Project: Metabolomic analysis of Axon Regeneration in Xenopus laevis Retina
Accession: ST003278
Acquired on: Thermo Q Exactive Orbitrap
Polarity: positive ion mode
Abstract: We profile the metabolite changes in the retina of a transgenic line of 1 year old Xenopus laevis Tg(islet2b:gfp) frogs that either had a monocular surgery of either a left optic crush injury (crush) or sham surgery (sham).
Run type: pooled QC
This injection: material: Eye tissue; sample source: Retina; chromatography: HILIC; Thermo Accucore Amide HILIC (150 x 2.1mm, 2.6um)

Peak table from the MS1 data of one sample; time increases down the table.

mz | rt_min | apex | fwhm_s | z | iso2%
156.1130 | 4.55 | 8.4e4 | 37 | - | -
90.0918 | 4.57 | 8.8e5 | 51 | - | -
104.1052 | 4.58 | 2.8e5 | 4 | - | -
163.1227 | 4.58 | 1.0e5 | 113 | - | -
104.1092 | 4.60 | 4.2e5 | 4 | - | -
352.1817 | 4.62 | 6.9e5 | 37 | - | -
240.1801 | 4.62 | 5.7e5 | 59 | - | -
134.1174 | 4.62 | 5.4e5 | 29 | - | -
296.2426 | 4.62 | 5.3e5 | 50 | 1 | -
196.2057 | 4.62 | 3.7e5 | 43 | - | -
302.1955 | 4.62 | 3.0e5 | 9 | - | -
196.1441 | 4.62 | 2.7e5 | 18 | - | -
208.1441 | 4.62 | 2.1e5 | 13 | - | -
278.5683 | 4.62 | 1.9e5 | 23 | - | -
120.0808 | 4.62 | 1.8e5 | 18 | - | -
207.1124 | 4.62 | 1.8e5 | 12 | - | -
183.1620 | 4.62 | 1.8e5 | 23 | - | -
418.2943 | 4.62 | 1.6e5 | 12 | - | -
150.1123 | 4.62 | 1.6e5 | 20 | - | -
336.2736 | 4.62 | 1.3e5 | 20 | - | -
75.0940 | 4.62 | 1.3e5 | 40 | - | -
326.0737 | 4.62 | 1.1e5 | 25 | - | -
131.1178 | 4.62 | 9.0e4 | 22 | - | -
446.2586 | 4.62 | 8.2e4 | 13 | - | -
124.0758 | 4.62 | 8.1e4 | 54 | - | -
284.0984 | 4.64 | 2.0e5 | 12 | - | -
260.0436 | 4.64 | 1.3e5 | 20 | - | -
208.1540 | 4.65 | 8.2e4 | 93 | - | -
323.2243 | 4.67 | 1.2e6 | 13 | 1 | -
167.0894 | 4.71 | 2.5e5 | 13 | - | -
200.0227 | 4.71 | 1.6e5 | 25 | - | -
554.9045 | 4.71 | 9.0e4 | 46 | - | -
82.0486 | 4.72 | 3.9e5 | 4 | - | -
591.9365 | 4.72 | 1.5e5 | 7 | - | -
148.1137 | 4.72 | 1.4e5 | 14 | - | -
131.0814 | 4.72 | 1.4e5 | 6 | - | -
574.9100 | 4.72 | 8.2e4 | 12 | - | -
116.1071 | 4.74 | 6.2e5 | 65 | 1 | -
95.0244 | 4.74 | 3.7e5 | 13 | - | -
148.1330 | 4.74 | 1.3e5 | 7 | - | -
105.1043 | 4.76 | 9.0e5 | 15 | 1 | -
207.2064 | 4.78 | 9.4e4 | 12 | - | -
104.1215 | 4.81 | 8.5e4 | 13 | - | -
173.1282 | 4.83 | 1.9e5 | 7 | - | -
182.1384 | 4.83 | 1.4e5 | 72 | - | -
115.0503 | 4.83 | 8.5e4 | 55 | - | -
104.0969 | 4.84 | 3.2e5 | 13 | - | -
104.1280 | 4.84 | 8.3e4 | 13 | - | -
144.9819 | 4.86 | 1.2e6 | 27 | - | -
104.1103 | 4.86 | 3.0e5 | 8 | - | -
104.0792 | 4.86 | 2.7e5 | 4 | - | -
120.1020 | 4.86 | 2.6e5 | 17 | - | -
104.1172 | 4.86 | 2.0e5 | 8 | - | -
104.0970 | 4.86 | 1.8e5 | 7 | - | -
130.0974 | 4.86 | 1.1e5 | 37 | - | -
83.0686 | 4.88 | 9.3e4 | 4 | - | -
203.9952 | 4.88 | 9.1e4 | 38 | - | -
279.0645 | 4.88 | 8.5e4 | 6 | - | -
192.1227 | 4.88 | 8.2e4 | 14 | - | -
87.0921 | 4.93 | 1.4e6 | 6 | - | -
104.1092 | 4.93 | 8.0e5 | 12 | - | -
179.1483 | 4.97 | 9.2e5 | 4 | - | -
84.0579 | 4.97 | 2.1e5 | 3 | - | -
137.1187 | 5.04 | 7.5e5 | 8 | 1 | 8
243.1832 | 5.04 | 1.8e5 | 6 | - | -
104.0794 | 5.04 | 1.5e5 | 8 | - | -
233.1188 | 5.04 | 8.7e4 | 9 | - | -
115.1230 | 5.05 | 1.5e5 | 5 | - | -
121.0163 | 5.07 | 6.6e5 | 4 | - | -
137.9483 | 5.07 | 1.0e5 | 4 | - | -
121.9745 | 5.07 | 9.8e4 | 10 | - | -
100.0872 | 5.07 | 8.4e4 | 5 | - | -
232.1154 | 5.09 | 9.5e5 | 9 | - | -
97.0401 | 5.09 | 9.4e5 | 5 | - | -
273.1669 | 5.09 | 6.1e5 | 8 | 1 | -
90.9772 | 5.09 | 5.9e5 | 5 | - | -
166.1073 | 5.09 | 4.6e5 | 8 | - | -
106.9509 | 5.09 | 4.1e5 | 6 | - | -
182.0859 | 5.09 | 3.8e5 | 6 | - | -
265.1115 | 5.09 | 3.4e5 | 8 | 1 | -
91.1137 | 5.09 | 3.3e5 | 8 | - | -
122.9247 | 5.09 | 3.3e5 | 6 | - | -
96.9223 | 5.09 | 2.8e5 | 5 | - | -
233.0784 | 5.09 | 2.8e5 | 6 | - | -
215.1253 | 5.09 | 2.8e5 | 9 | 1 | -
289.1409 | 5.09 | 2.7e5 | 6 | - | -
217.1045 | 5.09 | 2.1e5 | 9 | - | -
112.8960 | 5.09 | 2.1e5 | 5 | - | -
198.0598 | 5.09 | 2.0e5 | 6 | - | -
174.9380 | 5.09 | 1.8e5 | 7 | - | -
80.9485 | 5.09 | 1.6e5 | 5 | - | -
173.0784 | 5.09 | 1.4e5 | 9 | - | -
164.1281 | 5.09 | 1.4e5 | 6 | - | -
189.0523 | 5.09 | 1.4e5 | 6 | - | -
190.9118 | 5.09 | 1.3e5 | 6 | - | -
120.9664 | 5.09 | 1.3e5 | 6 | - | -
188.9536 | 5.09 | 1.3e5 | 6 | - | -
129.1388 | 5.09 | 1.2e5 | 6 | - | -
144.1019 | 5.09 | 1.1e5 | 6 | - | -
138.1197 | 5.09 | 1.1e5 | 6 | - | -
145.9855 | 5.09 | 1.1e5 | 9 | - | -
590.3211 | 5.09 | 9.9e4 | 12 | 1 | -
258.8992 | 5.09 | 9.3e4 | 7 | - | -
207.2066 | 5.09 | 8.7e4 | 6 | - | -
98.9194 | 5.09 | 8.6e4 | 6 | - | -
138.1251 | 5.09 | 8.2e4 | 6 | - | -
150.0583 | 5.12 | 1.6e5 | 5 | - | -
242.9252 | 5.12 | 1.2e5 | 8 | - | -
231.0992 | 5.12 | 1.1e5 | 6 | - | -
255.1564 | 5.12 | 9.1e4 | 6 | - | -
271.1304 | 5.12 | 9.1e4 | 6 | - | -
144.9820 | 5.18 | 8.8e5 | 6 | - | -
100.1124 | 5.18 | 2.0e5 | 5 | - | -
79.9903 | 5.33 | 7.3e5 | 10 | - | -
83.0609 | 5.35 | 9.6e5 | 6 | - | -
158.9639 | 5.37 | 3.8e5 | 12 | 1 | -
240.9667 | 5.37 | 2.7e5 | 12 | 1 | -
135.0028 | 5.37 | 1.1e5 | 6 | - | -
308.9540 | 5.37 | 1.1e5 | 16 | 1 | -
255.1562 | 5.37 | 1.0e5 | 12 | - | -
211.0121 | 5.37 | 8.4e4 | 12 | - | -
199.9903 | 5.37 | 8.3e4 | 16 | 1 | -
226.9511 | 5.39 | 5.6e5 | 12 | 1 | 1
132.0031 | 5.39 | 5.4e5 | 12 | 1 | -
273.1667 | 5.39 | 3.9e5 | 19 | 1 | -
90.9771 | 5.39 | 2.8e5 | 8 | - | -
106.0459 | 5.39 | 2.6e5 | 19 | 1 | -
172.9796 | 5.39 | 2.6e5 | 12 | 1 | -
210.1333 | 5.39 | 1.6e5 | 6 | - | -
146.0187 | 5.39 | 1.5e5 | 12 | - | -
169.9856 | 5.39 | 9.7e4 | 10 | - | -
118.0864 | 5.39 | 9.3e4 | 12 | - | -
313.1979 | 5.40 | 9.2e4 | 19 | 1 | -
294.9385 | 5.42 | 8.3e4 | 12 | - | -
90.9771 | 5.49 | 1.3e5 | 7 | - | -
116.0708 | 5.49 | 1.0e5 | 13 | 1 | -
74.0970 | 5.65 | 7.1e5 | 7 | - | -
105.0425 | 5.68 | 1.3e6 | 12 | - | -
74.0970 | 5.70 | 8.1e5 | 6 | - | -
105.0425 | 5.73 | 1.2e6 | 3 | - | -
74.0970 | 5.91 | 3.7e5 | 5 | - | -
154.0584 | 5.91 | 1.1e5 | 10 | - | -
132.0767 | 5.91 | 8.7e4 | 17 | 1 | -
105.0425 | 5.98 | 6.7e5 | 5 | - | -
105.0426 | 6.03 | 9.8e5 | 5 | - | -
105.0426 | 6.31 | 2.3e5 | 8 | - | -
74.0970 | 6.31 | 1.1e5 | 6 | - | -
102.0917 | 6.43 | 1.0e5 | 4 | 1 | -
79.9903 | 6.43 | 9.6e4 | 4 | - | -
104.1072 | 6.47 | 3.7e5 | 5 | - | -
102.0916 | 6.55 | 8.7e4 | 3 | - | -
79.9902 | 6.55 | 8.5e4 | 4 | - | -
284.3306 | 6.64 | 1.7e5 | 4 | - | -
104.1072 | 6.76 | 6.6e5 | 9 | 1 | -
105.0426 | 6.76 | 3.1e5 | 7 | 1 | -
104.1072 | 6.80 | 1.1e6 | 6 | 1 | -
105.0426 | 6.80 | 6.2e5 | 6 | 1 | -
102.0916 | 6.80 | 8.3e4 | 13 | 1 | -
104.1072 | 6.85 | 7.5e5 | 4 | - | -
105.0426 | 6.85 | 3.1e5 | 4 | - | -
83.0609 | 6.90 | 9.0e4 | 4 | - | -
104.1072 | 6.94 | 1.7e5 | 4 | - | -
284.3306 | 6.99 | 1.6e5 | 4 | 1 | -
104.1073 | 7.03 | 3.2e5 | 4 | 1 | -
105.0426 | 7.13 | 1.4e5 | 17 | - | -
102.0917 | 7.18 | 1.1e5 | 4 | 1 | -
74.0970 | 7.27 | 8.6e4 | 9 | - | -
104.1072 | 7.29 | 3.1e5 | 8 | - | -
284.3305 | 7.31 | 1.5e5 | 7 | 1 | 2
105.0426 | 7.34 | 5.9e5 | 6 | 1 | -
105.0425 | 7.51 | 3.1e5 | 6 | - | -
104.1072 | 7.58 | 8.9e5 | 4 | 1 | -
284.3305 | 7.58 | 1.9e5 | 4 | 1 | 2
74.0970 | 7.58 | 1.9e5 | 7 | - | -
273.1666 | 7.58 | 1.5e5 | 4 | 1 | -
113.1075 | 7.58 | 9.6e4 | 6 | 1 | -
102.0916 | 7.58 | 9.0e4 | 7 | - | -
105.0425 | 7.64 | 2.0e5 | 4 | - | -
102.0916 | 7.69 | 9.7e4 | 6 | 1 | -
104.1072 | 7.72 | 2.0e5 | 4 | - | -
105.0426 | 7.86 | 1.9e5 | 8 | - | -
102.0916 | 7.99 | 9.0e4 | 4 | - | -
113.1075 | 8.06 | 1.1e5 | 6 | 1 | -
83.0609 | 8.06 | 9.9e4 | 3 | - | -
79.9903 | 8.06 | 8.2e4 | 4 | - | -
104.1072 | 8.16 | 6.8e5 | 4 | - | -
74.0970 | 8.16 | 2.3e5 | 4 | - | -
74.0970 | 8.21 | 4.4e5 | 5 | 1 | -
284.3306 | 8.21 | 1.2e5 | 6 | 1 | -
273.1666 | 8.21 | 1.2e5 | 6 | - | -
113.1075 | 8.21 | 1.1e5 | 3 | - | -
83.0609 | 8.21 | 9.2e4 | 3 | - | -
104.1072 | 8.30 | 3.3e5 | 8 | 1 | -
74.0970 | 8.35 | 1.7e5 | 5 | - | -
105.0426 | 8.37 | 3.1e5 | 4 | 1 | -
284.3306 | 8.44 | 1.1e5 | 4 | 1 | 2
113.1075 | 8.44 | 9.4e4 | 3 | 1 | -
104.1073 | 8.58 | 4.5e5 | 4 | - | -
105.0426 | 8.58 | 3.1e5 | 4 | - | -
104.1073 | 8.86 | 1.2e5 | 4 | - | -
104.1073 | 8.89 | 3.0e5 | 6 | - | -
105.0426 | 8.96 | 5.8e5 | 5 | 1 | -
273.1667 | 8.96 | 1.4e5 | 4 | 1 | -
113.1075 | 8.96 | 1.3e5 | 4 | 1 | -
284.3306 | 8.96 | 1.1e5 | 4 | 1 | -
83.0609 | 8.96 | 8.5e4 | 4 | 1 | -
104.1072 | 9.02 | 1.1e5 | 4 | - | -
102.0916 | 9.24 | 1.7e5 | 3 | 1 | -
113.1075 | 9.24 | 1.1e5 | 5 | 1 | -
102.0917 | 9.26 | 1.2e5 | 3 | 1 | -
102.0916 | 9.36 | 1.5e5 | 4 | - | -
104.1072 | 9.50 | 2.6e5 | 4 | - | -
74.0970 | 9.54 | 2.1e5 | 5 | 1 | -
102.0916 | 9.54 | 9.1e4 | 5 | - | -
105.0426 | 9.63 | 2.9e5 | 4 | - | -
113.1075 | 9.77 | 9.6e4 | 4 | 1 | -
105.0426 | 9.78 | 5.2e5 | 3 | 1 | -
74.0970 | 9.78 | 2.5e5 | 4 | 1 | -
102.0917 | 10.08 | 8.4e4 | 4 | - | -
273.1667 | 10.20 | 9.0e4 | 5 | 1 | -
104.1073 | 10.32 | 1.5e5 | 6 | - | -
102.0917 | 10.41 | 1.7e5 | 4 | 1 | -
113.1075 | 10.43 | 1.1e5 | 6 | - | -
104.1072 | 10.48 | 1.1e5 | 4 | - | -
104.1073 | 10.52 | 3.7e5 | 10 | - | -
105.0425 | 10.57 | 9.6e5 | 7 | 1 | -
102.0916 | 10.57 | 2.8e5 | 4 | 1 | -
83.0609 | 10.57 | 1.5e5 | 4 | - | -
79.9903 | 10.57 | 1.1e5 | 4 | - | -
105.0426 | 10.60 | 2.7e5 | 3 | 1 | -
104.1072 | 10.67 | 2.5e5 | 6 | - | -
74.0970 | 10.67 | 1.4e5 | 5 | - | -
74.0970 | 10.71 | 2.2e5 | 3 | - | -
102.0916 | 10.79 | 1.5e5 | 4 | - | -
113.1075 | 10.79 | 1.1e5 | 4 | 1 | -
273.1666 | 10.79 | 1.1e5 | 14 | 1 | -
104.1073 | 10.90 | 2.1e5 | 4 | - | -
105.0426 | 10.90 | 1.8e5 | 4 | - | -
113.1075 | 10.90 | 1.0e5 | 4 | - | -
102.0917 | 11.02 | 1.0e5 | 4 | - | -
113.1075 | 11.09 | 1.6e5 | 4 | 1 | -
83.0609 | 11.09 | 1.3e5 | 4 | - | -
273.1667 | 11.20 | 1.3e5 | 6 | 1 | -
104.1073 | 11.20 | 9.2e4 | 3 | - | -
102.0916 | 11.21 | 1.4e5 | 5 | - | -
113.1075 | 11.21 | 1.4e5 | 5 | 1 | -
83.0609 | 11.21 | 9.0e4 | 6 | - | -
102.0917 | 11.32 | 2.2e5 | 3 | 1 | -
113.1075 | 11.32 | 1.8e5 | 3 | 1 | -
83.0609 | 11.32 | 1.3e5 | 3 | - | -
273.1667 | 11.32 | 1.2e5 | 3 | 1 | -
105.0426 | 11.49 | 3.1e5 | 5 | - | -
74.0970 | 11.49 | 2.5e5 | 5 | - | -
104.1073 | 11.51 | 4.1e5 | 6 | - | -
144.9820 | 11.55 | 9.6e4 | 8 | - | -
102.0917 | 11.56 | 3.0e5 | 5 | 1 | -
113.1075 | 11.56 | 2.4e5 | 10 | - | -
83.0609 | 11.56 | 1.5e5 | 4 | 1 | -
113.1075 | 11.58 | 1.4e5 | 12 | - | -
104.1073 | 11.61 | 1.9e5 | 6 | 1 | -
74.0970 | 11.63 | 1.7e5 | 5 | - | -
105.0426 | 11.63 | 1.2e5 | 5 | - | -
104.1073 | 11.67 | 7.4e5 | 14 | 1 | -
74.0970 | 11.68 | 8.9e5 | 4 | 1 | -
102.0917 | 11.68 | 3.7e5 | 6 | 1 | -
113.1075 | 11.68 | 3.3e5 | 6 | 1 | -
83.0609 | 11.68 | 1.8e5 | 3 | 1 | -
111.0919 | 11.68 | 9.0e4 | 6 | 1 | -
79.9903 | 11.68 | 8.5e4 | 4 | - | -
86.0969 | 11.68 | 8.2e4 | 4 | - | -
273.1667 | 11.81 | 3.3e5 | 4 | 1 | -
144.9820 | 11.81 | 1.4e5 | 12 | - | -
313.1979 | 11.81 | 1.1e5 | 5 | 1 | -
331.2084 | 11.81 | 8.5e4 | 19 | - | -
83.0609 | 11.88 | 1.9e5 | 3 | 1 | -
104.1072 | 11.93 | 7.6e5 | 6 | - | -
105.0426 | 11.93 | 4.4e5 | 5 | - | -
104.1073 | 12.03 | 1.2e6 | 7 | 1 | -
105.0426 | 12.03 | 5.2e5 | 4 | - | -
74.0970 | 12.07 | 2.7e5 | 5 | - | -
113.1075 | 12.12 | 3.9e5 | 5 | - | -
273.1667 | 12.12 | 3.6e5 | 6 | 1 | 1
86.0969 | 12.12 | 3.2e5 | 4 | 1 | -
83.0609 | 12.12 | 3.0e5 | 4 | 1 | -
79.9903 | 12.12 | 1.1e5 | 3 | - | -
313.1979 | 12.12 | 9.8e4 | 9 | 1 | -
111.0919 | 12.12 | 9.7e4 | 5 | 1 | -
74.0970 | 12.21 | 6.5e5 | 14 | - | -
74.0970 | 12.24 | 6.1e5 | 5 | - | -
104.1073 | 12.26 | 9.4e5 | 8 | - | -
105.0426 | 12.26 | 3.4e5 | 3 | - | -
74.0970 | 12.31 | 9.6e5 | 4 | - | -
83.0609 | 12.31 | 1.2e5 | 4 | - | -
273.1668 | 12.33 | 2.9e5 | 4 | 1 | -
105.0426 | 12.33 | 2.4e5 | 6 | 1 | -
102.0917 | 12.43 | 7.0e5 | 4 | 1 | -
273.1667 | 12.43 | 5.8e5 | 6 | 1 | -
113.1075 | 12.43 | 3.5e5 | 5 | 1 | -
105.1106 | 12.43 | 1.5e5 | 6 | - | -
313.1980 | 12.43 | 1.4e5 | 6 | 1 | -
331.2085 | 12.43 | 1.2e5 | 7 | - | -
217.1044 | 12.43 | 1.1e5 | 6 | 1 | -
337.1458 | 12.43 | 9.9e4 | 7 | 1 | -
105.0426 | 12.47 | 1.0e6 | 6 | 1 | -
102.0917 | 12.47 | 6.3e5 | 4 | 1 | -
86.0969 | 12.47 | 3.0e5 | 6 | - | -
83.0609 | 12.47 | 2.2e5 | 6 | 1 | -
79.9903 | 12.47 | 9.6e4 | 3 | - | -
104.1073 | 12.56 | 8.6e5 | 4 | 1 | 1
104.1073 | 12.57 | 8.9e5 | 4 | 1 | 1
113.1076 | 12.59 | 2.2e5 | 5 | 1 | -
105.1107 | 12.59 | 2.2e5 | 4 | 1 | -
83.0610 | 12.59 | 2.0e5 | 4 | 1 | -
79.9903 | 12.59 | 1.3e5 | 4 | - | -
313.1981 | 12.59 | 8.5e4 | 5 | - | -
273.1669 | 12.61 | 3.9e5 | 5 | 1 | -
285.3341 | 12.61 | 1.9e5 | 5 | - | -
263.0886 | 12.61 | 1.7e5 | 5 | 1 | 5
331.2087 | 12.61 | 8.3e4 | 5 | 1 | -
146.9802 | 12.61 | 8.2e4 | 23 | - | -
105.0426 | 12.63 | 3.2e5 | 7 | - | -
74.0971 | 12.68 | 7.9e5 | 8 | - | -
144.9820 | 12.70 | 2.1e5 | 12 | - | -
102.0917 | 12.73 | 1.0e6 | 4 | 1 | 1
83.0610 | 12.73 | 6.4e5 | 4 | 1 | -
79.9904 | 12.73 | 3.2e5 | 4 | - | -
304.2995 | 12.73 | 2.1e5 | 10 | 1 | 3
87.0923 | 12.73 | 1.1e5 | 4 | - | -
95.0609 | 12.73 | 1.1e5 | 4 | - | -
106.0461 | 12.73 | 1.1e5 | 4 | - | -
111.0920 | 12.73 | 1.1e5 | 5 | - | -
279.0930 | 12.77 | 4.9e5 | 10 | 1 | 1
332.3307 | 12.77 | 3.2e5 | 12 | 1 | 3
263.0886 | 12.77 | 3.0e5 | 10 | 1 | 5
298.3101 | 12.77 | 2.3e5 | 12 | 1 | -
353.1449 | 12.77 | 1.9e5 | 12 | 1 | 4
282.3152 | 12.77 | 1.9e5 | 12 | 1 | 8
256.2996 | 12.77 | 1.9e5 | 10 | 1 | -
277.1138 | 12.77 | 1.6e5 | 12 | 1 | -
353.1853 | 12.77 | 1.3e5 | 12 | 1 | -
300.3258 | 12.77 | 1.2e5 | 12 | 1 | -
146.1175 | 12.77 | 1.0e5 | 10 | - | -
360.3620 | 12.77 | 8.4e4 | 12 | 1 | -
273.1669 | 12.82 | 7.6e5 | 12 | 1 | -
352.1820 | 12.82 | 5.8e5 | 12 | - | -
83.0609 | 12.82 | 5.6e5 | 4 | - | -
113.1075 | 12.82 | 4.2e5 | 4 | 1 | -
102.1281 | 12.82 | 3.0e5 | 4 | 1 | -
324.1508 | 12.82 | 2.5e5 | 12 | - | -
79.9903 | 12.82 | 2.3e5 | 4 | - | -
313.1981 | 12.82 | 1.8e5 | 12 | 1 | -
88.1126 | 12.82 | 1.8e5 | 9 | 1 | -
331.2087 | 12.82 | 1.7e5 | 12 | 1 | -
337.1460 | 12.82 | 1.4e5 | 10 | 1 | -
217.1045 | 12.82 | 1.3e5 | 12 | - | -
203.1753 | 12.82 | 1.2e5 | 12 | 1 | -
215.1252 | 12.82 | 1.1e5 | 7 | 1 | -
87.0922 | 12.82 | 8.4e4 | 4 | - | -
305.1567 | 12.82 | 8.3e4 | 12 | 1 | -
125.1074 | 12.82 | 8.2e4 | 12 | - | -
74.0970 | 12.91 | 8.0e5 | 8 | - | -
104.1073 | 12.96 | 1.4e6 | 5 | 1 | -
102.0916 | 13.05 | 1.2e6 | 6 | 1 | -
105.0426 | 13.05 | 1.2e6 | 6 | 1 | -
86.0969 | 13.05 | 1.1e6 | 6 | 1 | -
105.1106 | 13.05 | 4.0e5 | 6 | 1 | -
102.1280 | 13.05 | 2.8e5 | 6 | 1 | -
88.1125 | 13.05 | 2.8e5 | 6 | 1 | -
83.0609 | 13.05 | 2.3e5 | 6 | 1 | -
79.9903 | 13.05 | 1.4e5 | 6 | - | -
146.9801 | 13.06 | 1.4e5 | 5 | 1 | -
273.1667 | 13.08 | 1.2e6 | 5 | 1 | 1
352.1817 | 13.08 | 1.1e6 | 5 | 1 | 3
279.0928 | 13.08 | 9.5e5 | 5 | 1 | 2
263.0884 | 13.08 | 6.6e5 | 5 | 1 | 4
332.3305 | 13.08 | 5.7e5 | 5 | 1 | 2
324.1505 | 13.08 | 4.4e5 | 5 | 1 | 2
298.3099 | 13.08 | 4.3e5 | 5 | 1 | 2
113.1075 | 13.08 | 4.2e5 | 5 | 1 | -
304.2993 | 13.08 | 3.9e5 | 5 | 1 | 2
353.1447 | 13.08 | 3.6e5 | 5 | 1 | 3
282.3150 | 13.08 | 3.6e5 | 5 | 1 | 8
277.1136 | 13.08 | 3.3e5 | 5 | 1 | 2
256.2994 | 13.08 | 3.3e5 | 5 | 1 | -
331.2084 | 13.08 | 3.0e5 | 5 | 1 | -
313.1979 | 13.08 | 2.7e5 | 5 | 1 | -
146.1174 | 13.08 | 2.7e5 | 5 | 1 | 2
217.1043 | 13.08 | 2.1e5 | 5 | 1 | -
300.3255 | 13.08 | 2.1e5 | 5 | 1 | -
279.0834 | 13.08 | 1.8e5 | 5 | 1 | 10
337.1457 | 13.08 | 1.7e5 | 5 | 1 | -
203.1752 | 13.08 | 1.6e5 | 5 | 1 | -
215.1251 | 13.08 | 1.6e5 | 5 | 1 | -
305.1565 | 13.08 | 1.5e5 | 5 | 1 | -
261.1304 | 13.08 | 1.4e5 | 5 | 1 | -
360.3617 | 13.08 | 1.3e5 | 5 | 1 | -
296.2426 | 13.08 | 1.3e5 | 6 | 1 | -
125.1073 | 13.08 | 1.3e5 | 5 | 1 | -
132.1018 | 13.08 | 1.3e5 | 5 | 1 | 8
196.2057 | 13.08 | 1.2e5 | 5 | 1 | -
